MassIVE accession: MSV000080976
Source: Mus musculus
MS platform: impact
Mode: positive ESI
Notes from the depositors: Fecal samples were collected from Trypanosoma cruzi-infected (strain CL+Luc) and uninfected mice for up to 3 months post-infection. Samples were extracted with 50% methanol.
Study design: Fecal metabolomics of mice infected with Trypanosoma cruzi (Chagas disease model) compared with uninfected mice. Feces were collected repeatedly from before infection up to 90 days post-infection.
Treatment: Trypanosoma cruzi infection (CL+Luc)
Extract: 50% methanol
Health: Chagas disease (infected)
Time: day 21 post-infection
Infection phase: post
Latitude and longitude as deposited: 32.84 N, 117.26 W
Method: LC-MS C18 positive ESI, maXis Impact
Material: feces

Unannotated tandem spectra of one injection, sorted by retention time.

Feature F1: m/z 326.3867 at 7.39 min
81.076 <2.5%>
95.091 <4.0%>
184.210 <9.3%>
186.225 <100.0%>
187.229 <11.6%>

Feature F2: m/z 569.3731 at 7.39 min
87.048 <29.4%>
103.045 <38.0%>
117.097 <83.6%>
157.127 <27.3%>
165.095 <100.0%>
175.138 <80.0%>
176.141 <22.7%>
233.180 <48.3%>
255.164 <21.0%>
361.184 <45.6%>
389.255 <36.5%>
419.228 <30.7%>
477.270 <25.8%>
533.352 <36.8%>
535.307 <56.1%>
540.364 <36.1%>
540.865 <52.3%>
541.369 <21.2%>

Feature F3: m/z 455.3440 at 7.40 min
115.043 <12.1%>
123.122 <4.9%>
147.125 <4.6%>
159.118 <4.6%>
161.133 <4.3%>
363.293 <4.3%>
439.363 <5.1%>
453.270 <4.7%>
455.337 <100.0%>

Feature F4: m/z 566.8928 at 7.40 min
99.085 <25.5%>
103.045 <39.1%>
117.096 <59.4%>
157.127 <24.0%>
165.095 <100.0%>
166.097 <21.2%>
175.136 <60.9%>
233.178 <44.7%>
313.201 <30.4%>
361.188 <38.9%>
371.245 <24.8%>
419.229 <56.3%>
477.271 <40.0%>
533.352 <21.8%>
533.850 <20.7%>
535.313 <43.0%>
540.360 <35.2%>
540.860 <39.7%>

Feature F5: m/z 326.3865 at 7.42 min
85.108 <2.3%>
95.091 <5.2%>
105.075 <2.2%>
109.107 <2.8%>
184.211 <10.4%>
186.226 <100.0%>
187.229 <9.2%>
306.284 <3.5%>

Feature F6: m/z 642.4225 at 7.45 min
99.084 <6.2%>
103.082 <10.8%>
117.094 <9.7%>
131.074 <100.0%>
132.078 <8.6%>
133.087 <8.4%>
175.134 <7.1%>
189.117 <11.7%>
230.119 <8.1%>
247.162 <5.9%>
288.165 <5.7%>
327.177 <7.0%>
465.375 <6.3%>
542.251 <6.8%>
606.397 <71.0%>
606.896 <51.1%>
607.401 <35.3%>
607.897 <10.9%>

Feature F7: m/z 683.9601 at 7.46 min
103.081 <19.1%>
117.095 <33.1%>
131.075 <100.0%>
157.129 <10.1%>
175.137 <10.8%>
189.115 <9.8%>
224.065 <10.2%>
233.179 <14.1%>
259.143 <7.6%>
327.176 <7.3%>
371.238 <8.9%>
438.184 <7.1%>
597.948 <9.5%>
650.425 <42.6%>
650.927 <30.5%>
680.444 <11.3%>
681.479 <8.2%>
682.404 <8.1%>

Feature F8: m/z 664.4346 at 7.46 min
81.038 <3.7%>
103.080 <18.5%>
115.079 <4.6%>
117.096 <5.8%>
118.100 <5.2%>
131.075 <100.0%>
132.080 <6.5%>
133.089 <7.5%>
189.116 <7.1%>
201.100 <5.9%>
233.171 <4.0%>
259.141 <6.2%>
385.223 <4.1%>
403.234 <7.1%>
628.407 <53.8%>
628.912 <41.8%>
629.417 <23.1%>
653.396 <4.3%>

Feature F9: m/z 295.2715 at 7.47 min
81.076 <19.2%>
95.092 <17.0%>
97.070 <10.9%>
107.089 <14.2%>
109.070 <26.4%>
111.047 <20.6%>
119.090 <19.2%>
123.121 <18.2%>
133.101 <11.2%>
137.096 <17.8%>
149.134 <14.2%>
211.171 <26.8%>
223.174 <13.8%>
225.186 <100.0%>
237.190 <18.9%>
239.203 <60.9%>
253.217 <24.9%>

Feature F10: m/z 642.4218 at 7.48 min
103.079 <13.5%>
117.096 <14.4%>
131.075 <100.0%>
132.079 <6.0%>
165.096 <74.3%>
175.139 <8.3%>
189.114 <9.8%>
199.025 <5.3%>
327.181 <7.0%>
429.376 <10.9%>
465.370 <8.4%>
469.368 <69.6%>
470.369 <23.3%>
606.397 <58.2%>
606.898 <46.7%>
607.404 <18.6%>
607.905 <7.9%>
639.390 <6.2%>

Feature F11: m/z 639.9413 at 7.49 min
103.080 <17.9%>
117.095 <23.5%>
131.075 <76.0%>
132.081 <9.6%>
133.091 <7.9%>
165.095 <100.0%>
166.099 <9.8%>
175.135 <15.5%>
193.121 <6.6%>
247.159 <8.7%>
259.138 <6.8%>
465.376 <9.5%>
469.365 <13.1%>
606.399 <57.5%>
606.901 <45.7%>
607.403 <13.4%>
637.378 <6.4%>
638.367 <7.0%>

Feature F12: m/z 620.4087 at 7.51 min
103.080 <12.5%>
117.095 <26.1%>
131.075 <85.2%>
175.139 <19.3%>
247.156 <12.5%>
327.174 <12.8%>
371.215 <11.1%>
393.973 <12.8%>
403.231 <14.9%>
475.995 <13.7%>
477.992 <26.3%>
540.006 <64.4%>
558.023 <14.7%>
584.384 <100.0%>
584.885 <61.7%>
585.387 <40.4%>
585.896 <11.1%>
617.390 <11.7%>

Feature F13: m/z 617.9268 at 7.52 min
99.086 <9.3%>
103.083 <11.5%>
117.095 <28.4%>
131.075 <100.0%>
132.077 <7.2%>
175.137 <24.2%>
189.117 <12.4%>
259.140 <8.0%>
291.219 <7.0%>
393.974 <11.4%>
413.974 <7.7%>
477.992 <10.0%>
540.006 <38.4%>
558.017 <13.2%>
584.386 <71.6%>
584.890 <43.1%>
585.390 <11.3%>
616.369 <8.9%>

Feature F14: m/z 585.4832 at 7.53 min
95.091 <12.3%>
109.106 <10.2%>
121.107 <7.2%>
123.121 <7.5%>
131.075 <15.1%>
135.121 <10.2%>
147.121 <8.0%>
217.200 <8.9%>
235.210 <7.4%>
243.214 <9.8%>
261.225 <23.1%>
279.236 <100.0%>
280.239 <17.1%>
297.247 <25.2%>
547.349 <25.0%>
547.850 <13.2%>
583.358 <83.2%>
583.861 <38.6%>

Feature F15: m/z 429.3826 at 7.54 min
85.035 <23.8%>
95.090 <6.4%>
105.072 <6.1%>
121.106 <5.4%>
133.107 <10.9%>
135.121 <7.9%>
145.103 <4.8%>
149.140 <4.9%>
161.136 <6.7%>
163.153 <6.4%>
165.095 <100.0%>
166.098 <11.8%>
175.152 <6.5%>
203.185 <5.3%>
215.184 <5.9%>
311.298 <5.9%>
427.359 <11.8%>
429.384 <7.3%>

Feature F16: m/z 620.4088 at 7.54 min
103.044 <20.4%>
117.096 <57.9%>
131.075 <39.8%>
175.137 <54.5%>
233.178 <20.6%>
371.219 <14.6%>
393.973 <17.2%>
405.217 <15.7%>
455.989 <17.7%>
475.995 <14.5%>
477.987 <46.2%>
540.008 <100.0%>
541.003 <14.4%>
558.014 <32.2%>
584.385 <80.7%>
584.882 <30.5%>
591.404 <16.4%>
591.887 <14.5%>

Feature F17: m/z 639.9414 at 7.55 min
87.049 <21.8%>
103.045 <25.4%>
117.096 <100.0%>
118.099 <18.8%>
131.074 <42.1%>
157.129 <15.5%>
165.096 <56.6%>
175.136 <60.7%>
313.205 <27.3%>
331.212 <17.2%>
333.154 <19.6%>
389.253 <24.1%>
391.197 <25.1%>
507.276 <21.6%>
606.408 <40.9%>
606.906 <25.3%>
613.912 <23.8%>
623.364 <21.6%>

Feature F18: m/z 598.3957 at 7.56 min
87.049 <22.8%>
103.044 <29.3%>
115.080 <46.9%>
117.095 <100.0%>
131.075 <42.5%>
137.110 <27.4%>
157.126 <21.6%>
175.138 <77.1%>
233.178 <54.6%>
361.188 <23.5%>
389.252 <20.4%>
462.268 <46.3%>
535.308 <19.4%>
562.367 <55.6%>
562.877 <36.1%>
563.380 <31.5%>
569.385 <26.5%>
569.884 <20.2%>

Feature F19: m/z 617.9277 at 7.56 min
87.050 <45.8%>
99.086 <37.2%>
103.044 <49.0%>
115.079 <27.4%>
117.096 <100.0%>
131.075 <52.1%>
157.126 <38.8%>
175.137 <82.3%>
233.179 <38.5%>
455.986 <24.8%>
477.987 <40.9%>
540.006 <67.0%>
558.020 <32.0%>
584.383 <26.8%>
591.390 <53.7%>
591.896 <35.5%>
615.390 <51.1%>
616.400 <21.3%>

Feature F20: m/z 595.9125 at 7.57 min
87.049 <52.1%>
99.086 <25.2%>
103.046 <58.9%>
108.089 <24.9%>
117.095 <96.6%>
131.075 <92.6%>
151.080 <43.3%>
163.100 <32.7%>
175.137 <100.0%>
233.178 <34.1%>
337.259 <27.5%>
361.188 <25.4%>
419.227 <32.5%>
457.324 <28.5%>
462.271 <65.9%>
562.365 <43.9%>
569.376 <56.7%>
593.348 <33.3%>

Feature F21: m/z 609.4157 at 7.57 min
103.044 <22.9%>
117.096 <41.9%>
131.075 <21.0%>
165.094 <22.8%>
175.138 <32.1%>
313.204 <13.7%>
337.232 <24.0%>
347.171 <17.8%>
405.211 <11.9%>
463.255 <15.7%>
521.298 <16.4%>
579.326 <20.0%>
605.879 <17.8%>
606.366 <42.3%>
606.863 <14.0%>
607.326 <23.2%>
607.377 <16.5%>
607.458 <100.0%>

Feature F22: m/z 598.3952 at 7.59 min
81.038 <24.6%>
87.049 <40.3%>
99.084 <34.1%>
103.045 <44.6%>
108.091 <48.6%>
117.096 <100.0%>
131.075 <24.5%>
175.136 <48.9%>
233.178 <22.3%>
337.254 <20.8%>
361.184 <23.6%>
419.231 <33.5%>
462.267 <36.7%>
477.266 <21.6%>
562.376 <21.9%>
569.380 <36.3%>
569.879 <44.9%>
593.355 <33.9%>

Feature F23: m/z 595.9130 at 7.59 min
59.057 <22.7%>
87.051 <31.7%>
103.043 <45.3%>
108.091 <17.2%>
117.096 <100.0%>
131.076 <19.2%>
147.069 <17.5%>
157.127 <22.1%>
175.137 <87.2%>
233.179 <29.3%>
361.184 <25.6%>
419.231 <22.4%>
457.329 <19.5%>
462.275 <21.8%>
535.314 <34.6%>
569.383 <41.6%>
569.880 <18.3%>
593.352 <24.7%>

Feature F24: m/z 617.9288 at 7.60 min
87.051 <22.4%>
99.084 <27.9%>
103.044 <37.7%>
108.092 <24.2%>
117.096 <100.0%>
131.076 <31.2%>
175.137 <72.1%>
233.180 <45.9%>
313.199 <23.3%>
347.171 <27.6%>
405.217 <25.5%>
463.253 <29.7%>
477.990 <22.2%>
521.294 <25.5%>
540.010 <81.7%>
591.390 <29.3%>
591.893 <42.3%>
616.345 <30.8%>

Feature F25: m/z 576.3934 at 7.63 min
87.049 <50.6%>
99.087 <45.4%>
108.090 <44.2%>
117.096 <74.2%>
137.112 <27.0%>
157.127 <59.2%>
175.137 <61.2%>
184.077 <34.7%>
217.199 <37.9%>
233.177 <27.9%>
235.210 <34.9%>
253.220 <100.0%>
313.199 <27.4%>
375.205 <28.6%>
389.252 <28.6%>
433.247 <27.2%>
547.365 <32.7%>
549.329 <33.8%>

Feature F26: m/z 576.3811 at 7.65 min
87.047 <35.3%>
103.043 <36.8%>
117.096 <36.4%>
175.136 <100.0%>
216.105 <30.2%>
217.201 <33.4%>
233.176 <41.9%>
235.211 <43.0%>
253.223 <45.2%>
331.217 <36.8%>
375.207 <61.7%>
433.237 <37.9%>
491.282 <54.8%>
540.338 <33.4%>
547.364 <30.2%>
547.865 <29.8%>
549.334 <33.4%>
573.358 <30.2%>

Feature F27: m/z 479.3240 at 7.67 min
97.069 <12.1%>
165.096 <33.2%>
187.044 <21.9%>
315.234 <11.8%>
395.258 <100.0%>
396.260 <28.6%>

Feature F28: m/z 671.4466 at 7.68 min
89.066 <8.4%>
99.088 <6.6%>
103.079 <11.7%>
115.080 <7.3%>
117.095 <17.1%>
131.075 <100.0%>
133.091 <6.1%>
151.089 <5.6%>
175.135 <14.6%>
189.116 <14.5%>
259.139 <5.9%>
305.190 <7.5%>
443.265 <6.5%>
519.314 <5.6%>
635.422 <57.1%>
635.922 <53.5%>
636.424 <23.3%>
669.309 <7.2%>

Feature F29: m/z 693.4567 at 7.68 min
81.039 <16.6%>
103.080 <23.0%>
117.096 <29.9%>
131.074 <100.0%>
132.078 <11.3%>
133.092 <12.5%>
175.137 <21.3%>
176.142 <9.2%>
189.115 <10.5%>
657.429 <60.9%>
657.923 <48.9%>
658.441 <40.1%>
658.935 <8.6%>
690.457 <11.3%>

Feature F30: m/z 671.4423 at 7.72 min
87.047 <16.3%>
99.085 <22.4%>
103.046 <16.0%>
103.079 <16.7%>
117.097 <38.2%>
131.076 <100.0%>
175.138 <55.3%>
233.179 <30.1%>
255.157 <11.7%>
635.417 <57.8%>
635.923 <54.4%>
636.425 <36.2%>

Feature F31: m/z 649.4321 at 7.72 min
87.050 <11.4%>
99.088 <10.5%>
104.086 <10.5%>
117.096 <50.0%>
131.076 <100.0%>
132.075 <10.5%>
133.090 <14.2%>
175.138 <31.8%>
247.157 <9.6%>
279.240 <15.4%>
327.178 <12.2%>
613.407 <88.6%>
613.912 <53.8%>
614.407 <30.2%>
614.921 <10.9%>
646.415 <9.3%>
647.413 <8.6%>

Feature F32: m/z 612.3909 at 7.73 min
117.100 <8.1%>
131.075 <74.4%>
576.371 <100.0%>
576.870 <56.8%>
577.366 <12.8%>
577.865 <7.7%>
609.336 <16.3%>
610.364 <7.7%>

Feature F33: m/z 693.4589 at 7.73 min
99.086 <24.4%>
103.044 <25.2%>
115.081 <27.6%>
117.097 <100.0%>
131.075 <29.5%>
157.127 <22.8%>
175.137 <47.1%>
186.130 <30.5%>
233.178 <36.0%>
291.223 <15.6%>
389.258 <14.6%>
447.293 <18.9%>
657.421 <21.5%>
664.441 <35.3%>
664.956 <23.0%>
667.392 <28.3%>
690.444 <28.7%>
691.463 <15.4%>

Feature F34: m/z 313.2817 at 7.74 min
81.076 <85.1%>
83.091 <39.0%>
91.060 <25.0%>
93.075 <29.1%>
95.090 <100.0%>
97.106 <33.4%>
107.090 <46.7%>
109.106 <60.6%>
119.090 <41.3%>
121.105 <67.7%>
123.122 <48.4%>
133.106 <46.6%>
135.121 <48.4%>
147.121 <41.7%>
149.138 <48.5%>
161.136 <34.8%>
163.153 <26.5%>
175.152 <36.3%>

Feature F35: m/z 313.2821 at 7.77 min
69.076 <22.8%>
81.076 <65.8%>
83.092 <57.8%>
91.060 <22.0%>
93.075 <37.0%>
95.091 <100.0%>
97.106 <34.8%>
105.075 <19.9%>
107.091 <42.2%>
109.107 <76.1%>
119.091 <36.7%>
121.105 <45.3%>
123.121 <25.0%>
133.106 <31.0%>
135.122 <34.3%>
147.121 <26.2%>
149.137 <28.5%>
161.138 <23.6%>

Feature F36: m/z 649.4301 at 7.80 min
87.050 <30.8%>
103.045 <26.1%>
117.096 <100.0%>
131.075 <21.8%>
157.105 <23.7%>
157.127 <44.7%>
175.138 <81.2%>
233.177 <21.9%>
313.201 <31.1%>
335.261 <24.5%>
347.169 <41.0%>
389.254 <31.9%>
405.213 <32.8%>
463.251 <28.2%>
521.287 <41.0%>
579.334 <24.2%>
620.918 <30.5%>
637.376 <34.3%>

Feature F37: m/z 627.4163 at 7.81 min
103.045 <46.6%>
117.095 <100.0%>
157.110 <20.5%>
157.125 <23.5%>
163.100 <22.4%>
175.137 <78.0%>
233.177 <32.6%>
303.144 <29.2%>
313.203 <29.4%>
331.213 <23.0%>
361.189 <38.5%>
371.243 <23.9%>
389.252 <22.2%>
419.228 <32.2%>
477.267 <48.0%>
535.310 <24.0%>
593.347 <39.9%>
598.900 <45.0%>

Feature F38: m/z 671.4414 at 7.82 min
99.087 <27.3%>
103.042 <39.4%>
108.092 <28.1%>
117.096 <77.7%>
131.074 <32.7%>
157.107 <34.8%>
157.128 <30.0%>
175.137 <100.0%>
186.128 <44.5%>
333.153 <34.6%>
447.290 <26.8%>
449.237 <36.5%>
507.271 <38.6%>
565.317 <30.0%>
566.328 <24.9%>
623.374 <35.4%>
642.432 <33.2%>
642.930 <43.7%>

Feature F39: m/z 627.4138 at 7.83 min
99.084 <25.1%>
103.044 <40.2%>
108.091 <36.6%>
117.096 <78.3%>
157.110 <33.0%>
157.125 <49.5%>
175.138 <100.0%>
233.183 <33.9%>
303.149 <24.9%>
361.187 <59.7%>
389.256 <31.3%>
419.226 <69.1%>
477.264 <36.1%>
535.312 <43.2%>
593.354 <59.3%>
598.399 <63.0%>
598.898 <47.3%>
624.030 <24.9%>

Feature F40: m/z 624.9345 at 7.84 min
103.045 <2.7%>
117.097 <3.1%>
175.138 <2.6%>
475.995 <2.1%>
477.993 <3.5%>
540.008 <11.7%>
558.016 <4.5%>
621.943 <4.1%>
622.029 <100.0%>
623.031 <15.5%>

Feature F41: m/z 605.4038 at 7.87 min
79.071 <14.7%>
103.042 <13.8%>
108.091 <14.3%>
117.095 <32.8%>
131.073 <15.4%>
165.096 <100.0%>
175.140 <22.7%>
233.183 <21.8%>
317.163 <22.5%>
375.205 <16.7%>
433.244 <20.0%>
547.365 <22.9%>
547.695 <19.5%>
549.323 <19.6%>
576.376 <15.0%>
602.371 <13.5%>
603.411 <22.9%>

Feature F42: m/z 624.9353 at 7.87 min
393.970 <2.0%>
477.991 <3.8%>
540.004 <9.5%>
541.013 <2.1%>
558.014 <3.9%>
622.029 <100.0%>
623.031 <16.8%>

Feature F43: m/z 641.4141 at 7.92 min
103.045 <13.6%>
103.081 <22.3%>
117.097 <19.4%>
131.074 <67.0%>
132.080 <9.4%>
175.139 <14.3%>
277.218 <8.9%>
327.179 <12.1%>
385.225 <9.7%>
403.238 <10.6%>
605.389 <100.0%>
605.897 <41.5%>
606.397 <28.7%>
606.918 <9.0%>
639.389 <10.2%>

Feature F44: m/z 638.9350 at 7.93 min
99.088 <12.9%>
103.079 <14.1%>
117.094 <21.6%>
131.075 <71.2%>
175.141 <19.2%>
189.114 <12.7%>
605.391 <100.0%>
605.885 <36.0%>
606.394 <12.1%>
635.408 <35.7%>
635.922 <18.8%>
636.087 <10.7%>
636.406 <14.4%>

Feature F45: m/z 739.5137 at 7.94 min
86.102 <63.0%>
99.084 <15.7%>
116.075 <51.5%>
117.097 <42.3%>
120.086 <70.2%>
157.126 <16.6%>
175.136 <45.4%>
233.171 <36.9%>
263.143 <72.3%>
264.146 <16.4%>
313.202 <17.2%>
346.274 <18.8%>
364.288 <19.9%>
389.259 <23.7%>
459.360 <90.8%>
460.365 <21.0%>
737.488 <100.0%>
737.991 <88.3%>

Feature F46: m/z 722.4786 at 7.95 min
87.050 <35.4%>
99.086 <39.3%>
103.043 <45.2%>
108.091 <56.8%>
115.080 <23.8%>
117.095 <100.0%>
157.108 <38.8%>
157.130 <29.4%>
175.137 <85.3%>
186.126 <26.0%>
233.177 <40.5%>
313.202 <36.6%>
371.241 <23.2%>
377.183 <37.1%>
389.255 <30.2%>
435.219 <25.0%>
493.266 <43.2%>
551.307 <46.3%>

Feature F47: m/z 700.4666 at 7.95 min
87.050 <33.3%>
99.085 <18.0%>
103.043 <33.5%>
108.092 <54.0%>
115.080 <23.5%>
117.097 <98.1%>
157.107 <22.2%>
157.126 <22.6%>
175.137 <100.0%>
186.128 <23.7%>
233.174 <25.6%>
255.161 <23.2%>
313.202 <22.2%>
333.154 <21.5%>
389.254 <31.9%>
447.294 <19.6%>
449.240 <25.4%>
681.414 <22.7%>

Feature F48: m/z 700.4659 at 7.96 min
87.049 <23.9%>
99.085 <26.7%>
103.045 <21.9%>
108.092 <28.9%>
117.096 <100.0%>
131.073 <23.5%>
157.126 <36.8%>
175.137 <77.0%>
186.128 <19.8%>
233.178 <51.2%>
313.200 <17.4%>
333.156 <33.8%>
389.252 <21.1%>
391.196 <16.9%>
623.358 <33.9%>
671.453 <22.2%>
671.944 <20.5%>
681.398 <20.7%>

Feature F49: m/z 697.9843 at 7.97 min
87.050 <19.6%>
99.088 <18.9%>
103.044 <22.3%>
115.080 <25.6%>
117.096 <100.0%>
157.104 <17.3%>
157.125 <21.1%>
175.138 <70.8%>
176.141 <19.8%>
186.126 <17.7%>
233.178 <32.0%>
333.154 <22.7%>
391.197 <19.6%>
449.232 <19.6%>
507.275 <19.2%>
623.363 <19.6%>
671.451 <19.3%>
681.408 <24.5%>

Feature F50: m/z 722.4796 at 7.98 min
87.050 <28.0%>
99.085 <26.1%>
115.080 <22.3%>
117.095 <100.0%>
131.076 <26.2%>
157.105 <18.0%>
157.124 <31.1%>
175.137 <78.7%>
186.126 <21.9%>
233.179 <38.4%>
377.178 <28.0%>
389.255 <28.9%>
435.223 <41.9%>
493.264 <25.4%>
505.335 <18.6%>
609.350 <18.7%>
667.383 <33.3%>
693.969 <18.0%>

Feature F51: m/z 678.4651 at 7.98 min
87.050 <41.5%>
99.085 <30.4%>
103.043 <29.8%>
108.091 <52.0%>
115.080 <25.7%>
117.097 <100.0%>
157.109 <33.7%>
157.128 <39.5%>
175.138 <79.5%>
233.180 <32.6%>
313.199 <26.6%>
347.170 <28.4%>
371.241 <18.7%>
405.211 <31.9%>
463.253 <21.4%>
521.294 <25.8%>
579.331 <22.7%>
649.434 <20.1%>

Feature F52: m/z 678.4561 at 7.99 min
87.051 <43.5%>
99.085 <26.7%>
103.043 <34.8%>
108.092 <27.5%>
115.081 <23.1%>
117.096 <100.0%>
157.109 <41.1%>
157.124 <42.2%>
175.137 <85.4%>
233.178 <55.2%>
313.195 <23.3%>
389.255 <30.3%>
405.208 <20.1%>
463.249 <31.6%>
521.289 <29.2%>
579.329 <20.8%>
637.382 <26.3%>
649.434 <28.0%>

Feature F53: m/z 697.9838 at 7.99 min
87.051 <31.0%>
103.044 <23.0%>
117.096 <100.0%>
131.076 <20.5%>
157.109 <23.2%>
157.126 <19.1%>
175.137 <95.8%>
186.130 <27.2%>
233.179 <52.2%>
313.202 <26.5%>
391.197 <21.2%>
449.236 <42.5%>
507.280 <24.6%>
565.319 <20.2%>
623.361 <19.4%>
671.444 <26.3%>
671.948 <25.9%>
681.398 <33.5%>

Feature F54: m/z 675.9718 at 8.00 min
87.050 <37.3%>
99.086 <32.5%>
103.044 <33.1%>
108.090 <43.0%>
117.095 <93.2%>
157.128 <38.5%>
163.101 <20.8%>
175.137 <100.0%>
186.130 <23.0%>
233.179 <42.7%>
331.210 <22.3%>
347.169 <30.4%>
389.253 <24.6%>
405.211 <32.4%>
463.252 <24.5%>
521.296 <23.0%>
579.329 <21.7%>
637.380 <26.3%>

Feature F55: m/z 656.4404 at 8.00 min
87.051 <29.4%>
99.088 <20.4%>
103.043 <30.7%>
108.091 <33.1%>
117.096 <100.0%>
157.107 <32.6%>
157.126 <33.5%>
175.137 <60.4%>
233.179 <20.7%>
313.204 <23.2%>
331.210 <18.9%>
361.186 <23.1%>
419.229 <20.7%>
535.314 <27.3%>
593.349 <31.2%>
627.426 <25.1%>
627.924 <19.9%>
651.394 <22.2%>

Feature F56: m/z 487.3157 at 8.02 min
81.076 <6.2%>
95.090 <11.7%>
109.105 <9.0%>
121.106 <7.1%>
123.122 <8.2%>
147.122 <7.4%>
154.067 <6.6%>
181.089 <7.4%>
191.075 <7.6%>
197.085 <100.0%>
198.089 <13.0%>
209.082 <5.6%>
219.108 <5.5%>
221.084 <7.3%>
231.106 <10.0%>
235.099 <8.1%>
237.114 <12.2%>
484.391 <5.8%>

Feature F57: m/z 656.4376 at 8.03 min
99.087 <25.8%>
103.043 <39.8%>
108.091 <44.9%>
115.080 <30.4%>
117.096 <100.0%>
157.107 <49.6%>
175.136 <75.9%>
186.128 <23.5%>
233.179 <51.9%>
361.182 <37.8%>
371.246 <20.8%>
389.251 <28.5%>
419.226 <45.7%>
477.265 <34.3%>
535.304 <40.4%>
593.351 <37.2%>
651.391 <42.7%>
653.388 <21.1%>

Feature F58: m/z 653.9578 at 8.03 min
99.084 <37.4%>
103.044 <37.8%>
108.091 <36.2%>
115.080 <22.2%>
117.097 <100.0%>
157.129 <46.3%>
175.138 <58.3%>
233.180 <39.8%>
255.157 <21.6%>
313.200 <25.5%>
361.186 <39.1%>
419.222 <35.1%>
447.294 <24.1%>
477.267 <31.0%>
535.303 <38.1%>
593.346 <24.1%>
627.419 <29.2%>
651.393 <32.8%>

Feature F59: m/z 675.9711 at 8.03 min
99.086 <25.0%>
100.092 <19.0%>
103.044 <19.2%>
115.079 <33.3%>
117.096 <84.6%>
132.110 <17.5%>
175.137 <100.0%>
186.130 <32.8%>
233.175 <16.9%>
249.137 <18.6%>
331.216 <20.2%>
371.245 <23.5%>
405.212 <25.4%>
447.295 <24.5%>
579.344 <22.2%>
637.377 <36.2%>
672.449 <22.6%>
673.456 <17.5%>

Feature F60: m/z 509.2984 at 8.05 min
369.352 <100.0%>

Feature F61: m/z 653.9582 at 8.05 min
108.093 <36.3%>
115.079 <39.6%>
117.096 <100.0%>
131.073 <66.5%>
147.069 <43.6%>
157.126 <59.5%>
175.137 <96.0%>
233.177 <47.6%>
331.211 <36.0%>
361.186 <35.4%>
389.258 <42.7%>
419.223 <50.0%>
477.270 <58.3%>
535.315 <58.8%>
593.350 <39.0%>
627.426 <40.8%>
651.395 <42.4%>
652.388 <36.6%>

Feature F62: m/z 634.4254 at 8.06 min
99.085 <43.4%>
101.100 <36.0%>
103.045 <65.8%>
115.082 <46.0%>
117.095 <100.0%>
157.127 <39.3%>
161.085 <38.2%>
175.139 <39.7%>
233.179 <79.1%>
313.203 <41.2%>
317.162 <40.1%>
375.200 <65.0%>
389.254 <34.9%>
433.246 <48.5%>
447.296 <44.5%>
491.279 <39.0%>
492.280 <41.2%>
549.324 <58.8%>

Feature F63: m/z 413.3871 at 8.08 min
123.086 <3.9%>
149.101 <100.0%>
150.103 <7.3%>
151.080 <47.9%>
152.086 <8.1%>
163.085 <3.5%>
175.116 <11.8%>
189.131 <42.2%>
190.132 <8.4%>
191.111 <14.1%>
203.150 <6.1%>
205.126 <6.3%>

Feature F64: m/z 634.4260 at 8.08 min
103.044 <31.7%>
117.095 <100.0%>
131.076 <44.0%>
157.127 <48.9%>
175.137 <54.9%>
313.203 <32.1%>
375.204 <44.4%>
445.262 <35.4%>
460.297 <29.8%>
491.285 <30.2%>
576.710 <33.6%>
577.041 <35.8%>
598.405 <30.2%>
605.414 <42.6%>
605.912 <32.1%>
631.444 <29.8%>

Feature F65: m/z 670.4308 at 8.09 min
103.081 <4.7%>
115.081 <3.8%>
117.096 <5.7%>
131.075 <28.4%>
132.077 <3.5%>
175.138 <6.6%>
247.156 <4.2%>
393.211 <4.2%>
611.071 <3.2%>
634.414 <30.3%>
634.909 <17.5%>
635.412 <7.9%>
667.422 <4.7%>
668.492 <3.3%>
670.421 <100.0%>

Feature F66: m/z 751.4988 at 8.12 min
87.048 <22.3%>
99.087 <19.3%>
103.045 <36.8%>
108.090 <25.0%>
115.083 <19.8%>
117.096 <100.0%>
131.077 <23.8%>
133.090 <17.4%>
157.108 <41.2%>
157.128 <32.8%>
166.130 <20.9%>
175.138 <74.7%>
186.128 <19.8%>
233.181 <50.3%>
291.220 <32.3%>
389.253 <15.7%>
711.955 <86.5%>
712.964 <32.3%>

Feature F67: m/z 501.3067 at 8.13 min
87.050 <1.6%>
498.362 <1.3%>
499.281 <1.9%>
499.343 <11.9%>
501.299 <100.0%>

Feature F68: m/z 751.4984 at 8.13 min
87.051 <19.1%>
99.086 <25.0%>
108.091 <31.6%>
115.079 <17.1%>
117.096 <100.0%>
157.129 <26.9%>
175.137 <62.2%>
186.129 <28.0%>
233.178 <20.0%>
291.221 <25.2%>
313.201 <15.5%>
319.146 <16.5%>
377.183 <21.0%>
389.251 <15.4%>
609.354 <16.8%>
667.387 <17.0%>
711.955 <54.8%>
725.427 <21.2%>

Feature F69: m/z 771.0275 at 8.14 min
87.050 <16.5%>
99.085 <26.5%>
103.045 <17.8%>
108.092 <27.5%>
115.079 <25.4%>
117.096 <100.0%>
157.125 <37.4%>
175.137 <80.6%>
186.129 <17.3%>
224.061 <24.0%>
233.178 <26.8%>
291.222 <16.2%>
371.239 <15.3%>
389.249 <16.2%>
447.293 <18.2%>
563.380 <15.4%>
767.518 <17.7%>
769.458 <18.8%>

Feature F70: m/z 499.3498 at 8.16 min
481.327 <23.9%>
482.335 <15.7%>
483.346 <27.2%>
496.344 <18.9%>
497.358 <100.0%>

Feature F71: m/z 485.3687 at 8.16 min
321.281 <40.4%>
322.283 <7.1%>
482.261 <34.0%>
482.372 <20.8%>
483.261 <7.4%>
483.381 <100.0%>

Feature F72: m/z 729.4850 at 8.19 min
99.085 <27.9%>
108.090 <22.3%>
115.080 <27.2%>
117.096 <100.0%>
137.113 <21.8%>
157.108 <22.9%>
157.125 <29.6%>
158.079 <19.4%>
175.137 <80.6%>
186.130 <28.2%>
233.178 <47.7%>
313.202 <24.7%>
389.256 <46.6%>
447.298 <20.2%>
449.238 <27.6%>
565.326 <27.3%>
623.363 <28.2%>
681.402 <30.4%>

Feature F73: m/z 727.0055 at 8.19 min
99.086 <32.9%>
108.092 <25.9%>
115.079 <26.6%>
117.096 <100.0%>
118.100 <17.3%>
131.074 <21.1%>
157.127 <32.9%>
175.138 <62.1%>
186.129 <21.1%>
233.181 <28.5%>
291.218 <18.1%>
313.204 <16.9%>
389.255 <19.0%>
391.192 <18.5%>
507.277 <23.0%>
623.365 <19.8%>
681.404 <19.4%>
723.483 <16.9%>

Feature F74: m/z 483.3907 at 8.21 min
321.283 <7.6%>
451.353 <14.6%>
453.374 <6.8%>
465.374 <8.3%>
480.358 <4.5%>
481.255 <38.5%>
481.367 <100.0%>
